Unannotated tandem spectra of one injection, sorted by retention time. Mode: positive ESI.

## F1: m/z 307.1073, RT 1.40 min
strong (>30%): 261.1021
medium (5-30%): 84.9570 135.0481 142.0685 146.0605 146.8358 162.0529 179.1220 186.0158 188.0696 189.0391 193.0717 209.9159 219.0560 220.7885 231.0198 233.1057 237.8634 248.1056 259.0537 261.0511 262.1013 263.1131 263.9059 265.0190 274.0483 304.7306 307.1104

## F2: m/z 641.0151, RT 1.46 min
strong (>30%): 602.0269
medium (5-30%): 163.8967 192.9579 206.9626 254.9411 283.1461 290.9758 425.7296 453.9450 453.9973 460.1077 475.9733 510.1766 538.0094 539.9979 542.0094 555.9401 560.0203 562.0063 563.0154 582.0237 586.8895 599.9820 601.9531 603.0227 619.9863 622.0262 637.9631

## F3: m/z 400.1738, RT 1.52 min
strong (>30%): 115.9598 133.9687 221.1088
medium (5-30%): 113.9645 117.9616 131.9763 134.9720 151.9794 158.1153 212.9125 222.1098 229.9237 242.9350 243.9400 245.9371 247.1223 247.9306 269.9443 311.9565 331.9550 333.9479 339.2141 339.8272 352.2002 373.9628 393.9762 395.9622 397.9650

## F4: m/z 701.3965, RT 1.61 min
strong (>30%): 644.0095
medium (5-30%): 125.9916 133.0554 152.9787 166.9238 175.0296 209.9922 240.2957 292.7169 300.9936 322.2202 350.8087 360.0235 360.6979 362.4169 410.0311 436.2537 485.1600 507.1027 539.9963 578.7712 602.0370 621.9846 622.0259 628.3909 645.0177 659.9759 697.9956

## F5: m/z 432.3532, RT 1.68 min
strong (>30%): 414.3376
medium (5-30%): 84.0845 112.0749 124.1132 149.0955 161.1346 271.2075 273.2236 415.3371
weak (<5%): 255.2094 272.2125 337.2018 412.3160 416.3447

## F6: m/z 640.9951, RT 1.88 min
strong (>30%): 602.0256
medium (5-30%): 192.1764 195.1682 202.0830 247.9313 290.9243 308.1411 319.0760 332.9349 357.1547 393.9850 414.9552 456.0012 518.0012 520.0054 540.0092 544.1154 562.0226 582.0109 588.1231 601.9564 602.9732 603.0224 617.9615 619.9667 637.9705 639.3663 640.9985

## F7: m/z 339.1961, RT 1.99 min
strong (>30%): 136.0753 164.0712
medium (5-30%): 137.0665 165.0771 182.0831 322.0641
weak (<5%): 124.0791 128.9646 153.9588 161.0978 167.9495 185.0120 222.0243 235.8769 274.9158 298.1513 330.2029

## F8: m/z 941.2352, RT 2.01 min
strong (>30%): 639.1862 941.2284
medium (5-30%): 153.0680 177.0544 237.0321 259.0835 325.0591 331.1034 365.0480 379.0898 475.0850 622.0273 639.1094 640.1904 641.1933 777.2612
weak (<5%): 189.0945 192.0338 244.8970 321.2402 324.2630 330.1109 332.0853 381.0256 441.0407 550.0718 621.8820 798.1276

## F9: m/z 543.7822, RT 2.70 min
strong (>30%): 543.7770
medium (5-30%): 145.0503 161.1318 255.2107 273.2217 414.3370 416.3528 472.2099 474.3610 509.1468 534.7691 535.2755
weak (<5%): 97.0282 107.0874 109.0293 115.0380 124.1099 126.1303 127.0383 147.1175 162.1371 163.0610 415.3438 417.3559 435.2736 462.7440 472.7148 535.7749

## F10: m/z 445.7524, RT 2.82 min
strong (>30%): 398.3406 430.3310
medium (5-30%): 98.0699 128.0717 147.1191 161.1322 189.0101 255.2099 273.1837 273.2213 383.2936 399.3443 412.3216 428.3130 429.3213 430.2654 431.3345 445.7459
weak (<5%): 100.0766 135.0812 185.1314 253.2137 271.2202 285.0333 331.0776 339.2180 398.2914 400.3522

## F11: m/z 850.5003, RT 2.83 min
strong (>30%): 850.4894
weak (<5%): 850.2607

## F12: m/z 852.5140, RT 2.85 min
strong (>30%): 852.5050
weak (<5%): 850.4897

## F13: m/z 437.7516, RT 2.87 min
strong (>30%): 98.0985 99.0995 255.2038 398.3446 399.3370 416.3525 417.3557
medium (5-30%): 126.1273 133.0898 145.1033 162.0896 164.0557 165.0529 199.9312 202.1006 205.0387 207.0865 244.0797 248.0749 261.0741 285.1629 295.1287 309.2358 337.3646 339.2304 348.2095 400.3389 434.6566

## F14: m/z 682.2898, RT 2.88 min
strong (>30%): 221.0811
medium (5-30%): 147.0438 177.0542 179.0706 207.0653 222.0850 623.2131
weak (<5%): 175.0378 208.0691 403.1414

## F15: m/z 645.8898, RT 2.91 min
strong (>30%): 133.0847 144.0752 177.1123 221.1367 644.0035
medium (5-30%): 89.0597 166.0947 178.1152 188.1057 199.0959 226.1555 259.1114 265.1616 283.1888 287.1428 356.1759 375.1960 377.4302 419.2171 438.2492 463.2488 507.2675 569.3105 613.3376

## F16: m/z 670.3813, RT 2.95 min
strong (>30%): 670.3716
medium (5-30%): 131.0713 133.0860 138.0593 144.0783 175.0944 177.0596 177.1104 178.1087 221.1349 233.1062 255.0581 259.0012 269.9926 391.1915 398.1822 435.2177 455.9925 463.2433 466.8188 509.2231 540.0005 565.1836 602.0122 611.3171 622.0298 623.0508 631.2847

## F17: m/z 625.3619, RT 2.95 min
strong (>30%): 622.0272 623.0308
medium (5-30%): 477.9886 540.0060 558.0167
weak (<5%): 393.9707 475.9940 541.0065

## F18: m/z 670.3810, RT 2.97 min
strong (>30%): 670.3747
medium (5-30%): 89.0434 126.0893 133.0850 134.0911 151.0730 166.0890 175.1033 177.0564 177.1105 265.1559 331.1638 345.1785 383.1259 398.0837 401.1345 402.1307 463.2578 470.2635 508.2159 509.2173 622.0254 633.2926 633.8414 634.3027 658.3759
weak (<5%): 167.0972 283.1772

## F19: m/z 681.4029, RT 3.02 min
strong (>30%): 133.0868 177.1100
medium (5-30%): 89.0619 107.0707 117.0922 124.0774 134.0913 143.9392 166.0857 178.1170 221.1413 240.1558 243.1214 244.0578 259.1024 283.1703 309.1899 331.1721 369.1606 385.0571 419.2399 439.2375 507.2774 523.2775 567.1921 585.2345 610.6392 622.0310

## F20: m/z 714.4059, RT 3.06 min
strong (>30%): 714.3965
medium (5-30%): 133.0850 144.0717 166.0876 177.1089 221.1376 251.0881 283.1730 711.9019
weak (<5%): 90.0664 133.0468 137.0583 152.0712 157.1302 178.1129 188.1052 223.1381 284.1900 339.1463 355.1276 463.2512 525.2842 683.3624 699.2313 701.4001 712.4107

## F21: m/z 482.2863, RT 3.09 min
strong (>30%): 89.0606 133.0869 177.1107 437.2354
medium (5-30%): 119.0030 124.0824 131.0695 134.0845 175.0989 178.1148 199.0933 221.1407 251.0834 265.1610 287.1408 303.1501 305.1576 321.1226 331.1701 349.1818 375.2001 376.0925 391.1989 393.2051 419.2226 479.2533

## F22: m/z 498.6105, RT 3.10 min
strong (>30%): 133.0869 177.1139 207.0562 233.0696 251.0814 277.0929 498.6033
medium (5-30%): 89.0597 144.0774 163.0256 188.0968 189.0429 196.0859 205.0138 205.0991 218.0979 240.1060 321.1279 479.2403 481.2565 496.3082 496.6030 496.9379

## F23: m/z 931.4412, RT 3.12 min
strong (>30%): 219.1488 222.1141 293.1864 621.3242 639.3308 931.4277
medium (5-30%): 147.0448 191.1522 291.1711 293.1036 294.1050 294.1934 439.2644 440.2731 457.2756 603.3233 622.0280 622.3228 640.3383 929.4003
weak (<5%): 120.0793 220.1493 292.1736 310.1333 402.2073 529.2400 553.4630 785.3854

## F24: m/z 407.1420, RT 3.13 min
strong (>30%): 286.0259
medium (5-30%): 207.0579 214.0825 258.0322 260.0339 287.0308 288.0272 289.0226 318.0492 319.0512 320.0480 321.2116 339.2199
weak (<5%): 110.0675 127.0946 149.0630 151.9818 181.0339 213.0825 220.1109 230.0427 251.0719 259.0241 325.1092 326.1873 327.1241 328.0571 329.9678

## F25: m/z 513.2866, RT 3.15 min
strong (>30%): 89.0590 133.0860 163.0322 177.1110 207.0538 233.0691 251.0819 277.0977 511.2722 511.6066
medium (5-30%): 100.9900 144.0748 166.0896 182.0601 189.0466 208.0571 218.0974 221.1388 283.1713 303.1366 331.1697 365.1414 463.2491 507.2728

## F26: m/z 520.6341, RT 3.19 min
strong (>30%): 133.0851 177.1110
medium (5-30%): 89.0608 134.0901 135.0981 144.0729 152.0589 166.0948 174.0681 188.1024 207.0532 219.0662 221.1368 225.0636 243.1238 251.0812 283.1645 294.1070 303.1371 305.1554 331.1697 349.1890 375.1939 419.2177 435.2157 436.2219 437.2301 481.2632

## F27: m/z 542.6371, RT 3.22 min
strong (>30%): 133.0854 540.9602 542.6342
medium (5-30%): 89.0588 144.0760 156.0761 166.0882 177.1115 188.1029 207.0515 210.1183 221.1391 233.0660 240.1113 251.0823 262.1286 277.0947 507.2762 540.6239

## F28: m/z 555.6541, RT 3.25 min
strong (>30%): 133.0848 177.1111 188.1012 221.1376
medium (5-30%): 144.0762 166.0889 182.0635 196.0876 207.0525 210.1163 233.0716 251.0785 254.1409 277.0972 283.1740 309.1937 331.1723 375.2014 419.2321

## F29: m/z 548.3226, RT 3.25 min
strong (>30%): 133.0854 177.1110 221.1405
medium (5-30%): 89.0609 102.0671 144.0760 152.0584 174.0724 178.1133 188.1037 199.0929 243.1192 265.1644 283.1786 298.1666 303.1446 331.1753 349.1845 375.1890 393.2061 419.2213 435.2220 463.2507 479.2417 481.2670 493.9982 523.2720 525.2985

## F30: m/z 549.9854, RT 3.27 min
strong (>30%): 133.0847 177.1119
medium (5-30%): 89.0586 144.0785 152.0591 175.0998 177.0746 178.9955 180.0970 188.1026 204.0719 221.1365 239.1525 265.1676 283.1787 298.1675 299.1939 349.1776 391.1791 393.2101 422.2360 435.2182 437.2275 463.2566 479.2410 481.2653 493.9949 525.2845

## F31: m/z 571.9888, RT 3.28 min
strong (>30%): 89.0604 133.0853 144.0778 166.0889 177.1109 188.1028 569.9776 570.3098
medium (5-30%): 207.0505 210.1180 218.0992 221.1370 232.1286 233.0651 251.0804 287.1452 309.1875 375.1951 419.2223 435.2193 569.3120

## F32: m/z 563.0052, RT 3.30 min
strong (>30%): 133.0854 177.1101 221.1379
medium (5-30%): 87.0430 89.0602 102.0681 144.0760 166.0887 174.0729 178.1139 181.0489 188.1044 196.0854 199.0909 240.1082 243.1215 277.0850 283.1738 287.1411 331.1747 393.2071 419.2212 422.2379 435.2195 463.2467 481.2631 507.2731 525.2757

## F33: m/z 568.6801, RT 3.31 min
strong (>30%): 133.0850 177.1103
medium (5-30%): 87.0434 89.0627 139.0461 144.0775 146.0934 175.0918 177.0549 188.1037 207.0553 221.1347 251.0634 265.1642 283.1750 287.1469 300.1910 315.1694 316.1746 349.1852 350.1810 375.2015 393.2049 422.2404 423.2388 438.2227 481.2602 525.2940

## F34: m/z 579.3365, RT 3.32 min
strong (>30%): 133.0850 177.1111
medium (5-30%): 89.0584 131.0683 134.0893 144.0787 161.1329 166.0880 175.0943 188.1076 199.0902 210.1152 221.1389 261.1328 283.1693 303.1094 331.1727 391.2010 393.2079 435.2194 437.2362 479.2430 481.2668 507.2750 525.2819 526.2820 551.3139 569.3119

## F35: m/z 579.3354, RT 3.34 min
strong (>30%): 133.0854 177.1110 221.1386
medium (5-30%): 87.0458 89.0610 113.0562 144.0785 145.1029 166.0876 188.1023 199.0994 218.0963 239.1489 251.0768 255.2104 271.0570 277.0885 283.1766 287.1436 305.1508 309.1904 339.2238 345.0569 347.1611 349.1855 393.2135 493.2070 569.3133

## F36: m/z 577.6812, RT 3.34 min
strong (>30%): 89.0610 133.0848 177.1103
medium (5-30%): 87.0268 87.0456 102.0677 111.0721 117.0906 134.0883 144.0785 146.0898 178.1152 199.0939 221.1386 227.0981 255.2054 265.1610 277.0955 281.0959 283.1765 287.1442 331.1675 337.1956 391.1586 391.1945 479.2466 481.2589 493.2043

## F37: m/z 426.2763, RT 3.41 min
strong (>30%): 301.1903
medium (5-30%): 126.0910 180.0995 229.1662 272.1500 300.1790 302.1901 426.2760
weak (<5%): 99.0810 139.0080 145.0283 178.0803 180.0803 185.1623 217.7551 228.1499 237.1286 258.0407 267.1148 268.1645 273.0811 273.1447 276.1413 331.2156 348.1379 352.1769 359.1278 424.4444

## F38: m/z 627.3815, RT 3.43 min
strong (>30%): 624.0299
medium (5-30%): 89.0616 133.0876 177.0505 177.1104 195.1170 210.1187 217.1361 254.1384 283.1716 416.7415 457.9864 477.9944 542.0098 543.0057 560.0189 623.0486 625.0283
weak (<5%): 144.0774 182.0655 221.1388 226.0624 285.0013 292.9264 331.9429 339.1192 577.4237 623.9431

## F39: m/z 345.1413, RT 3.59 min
strong (>30%): 166.0767 201.0456
medium (5-30%): 163.0782 165.0673 167.0803 193.0743 202.0483 203.0441
weak (<5%): 105.0324

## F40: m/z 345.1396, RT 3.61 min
strong (>30%): 166.0772 201.0463
medium (5-30%): 165.0686 167.0791 202.0500 203.0424
weak (<5%): 193.0775 199.0311

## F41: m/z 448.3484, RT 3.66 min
strong (>30%): 255.2148 273.2202 430.3300 431.3306
medium (5-30%): 128.0688 130.0834 147.1179 149.1335 156.1005 159.1061 161.0930 161.1261 163.1153 256.2209 274.2276 383.2948 401.3115 428.3109 432.3376 445.3895
weak (<5%): 140.1111 155.0673 156.0707 173.1356 214.9110 257.2143 412.3252 430.1609

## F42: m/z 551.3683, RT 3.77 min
strong (>30%): 301.1913 426.2753
medium (5-30%): 300.1850 302.1937 427.2791
weak (<5%): 299.1784 428.2831

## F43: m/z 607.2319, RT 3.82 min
strong (>30%): 315.0519 464.2215 465.2266
medium (5-30%): 127.1104 167.0885 168.1023 180.1001 236.1279 275.1802 286.1076 293.1913 297.1459 299.1362 301.1578 316.0510 333.1836 346.1881 348.2169 349.2086 392.1949 393.2050 406.2119 421.2336 448.2505 466.2236 480.1329 589.3066 590.2939

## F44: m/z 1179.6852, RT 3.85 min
strong (>30%): 187.1495 201.1641 391.3010 419.2931 435.2853 437.3075 438.3089 453.2964 455.3154 456.3190 471.3110 481.2932
medium (5-30%): 163.1457 203.1448 203.1763 213.1674 235.1341 247.1711 353.2495 392.3044 409.3131 417.2849 420.2978 451.2852 454.3040 465.2993 469.2950 482.3071

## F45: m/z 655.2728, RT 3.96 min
strong (>30%): 177.0547
medium (5-30%): 121.0658 145.0291 166.0411 178.0547 249.1385 275.1532 653.2485 653.3098
weak (<5%): 120.0782 165.8895 175.0749 209.9191 217.0472 227.0998 291.1707 293.1768 297.1156 305.1948 315.1791 326.9022 349.0412 399.2584 419.0662 430.1598 446.1768 477.0358 616.7133

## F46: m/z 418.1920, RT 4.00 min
strong (>30%): 244.0963 289.1323
medium (5-30%): 130.0656 131.0713 195.1163 239.1745 244.0570 245.0995 251.1824 290.1328 307.2462 339.2181
weak (<5%): 119.0260 159.1145 173.1351 187.0826 197.1277 230.1192 233.0264 253.1980 274.1110 287.1182 288.1295 295.1475 309.2191 383.2931 384.3047 399.3425

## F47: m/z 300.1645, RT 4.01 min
strong (>30%): 141.0697 169.0654
medium (5-30%): 103.0557 112.0782 121.0641 131.0506 137.0918 145.0590 149.0570 170.0696 173.0586 187.0751 197.0593 198.0616 202.1031 215.0718 216.0635 228.1530 291.0524
weak (<5%): 102.0668 141.0387 147.0410 185.0640 188.0776 198.0295 250.9261 273.8540 300.1635

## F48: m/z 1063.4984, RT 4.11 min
strong (>30%): 445.2947 446.2965
medium (5-30%): 145.0532 163.0584 295.1017 325.1122 331.2219 427.2942 428.2885 447.3076 607.3534 608.3438
weak (<5%): 133.0455 241.0763 277.1884 289.0959 326.1231 339.1939 409.2692 609.3615

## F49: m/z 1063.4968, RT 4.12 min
strong (>30%): 445.2954
medium (5-30%): 115.0389 145.0493 163.0609 295.1038 325.1120 331.2286 427.2836 446.3019 447.3067 607.3472
weak (<5%): 155.0683 259.0813 409.2732 608.3539

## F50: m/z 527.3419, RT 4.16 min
strong (>30%): 527.3372
medium (5-30%): 86.0928 109.1004 114.0897 115.0777 121.1002 123.0475 159.0908 161.1316 175.1518 189.1607 196.1091 211.0983 229.1519 244.0406 245.0491 258.0992 265.1886 269.1435 350.9641 360.3137 401.4741 437.2861 473.3131 474.2892 482.7531 525.2741
weak (<5%): 168.0967

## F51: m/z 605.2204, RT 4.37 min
strong (>30%): 480.1267 481.1331
medium (5-30%): 126.0943 137.0536 145.1055 150.0840 164.0697 168.1007 180.1026 192.1187 194.1193 195.0995 231.1298 245.1611 268.1423 294.1008 315.0487 316.0469 339.2188 340.2248 369.1123 406.0951 450.1190 462.1180 479.1215 480.0346 482.1341 605.2160

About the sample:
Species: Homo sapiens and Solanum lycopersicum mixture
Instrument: maXis
Study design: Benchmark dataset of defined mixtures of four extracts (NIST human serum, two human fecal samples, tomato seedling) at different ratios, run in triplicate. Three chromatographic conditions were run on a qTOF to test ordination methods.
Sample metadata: serum percent: 20; extract: 70/30 methanol/water, SPE Oasis HLB; material: mixture of human serum (NIST SRM 1950), human fecal extracts and tomato seedling extract
Dataset: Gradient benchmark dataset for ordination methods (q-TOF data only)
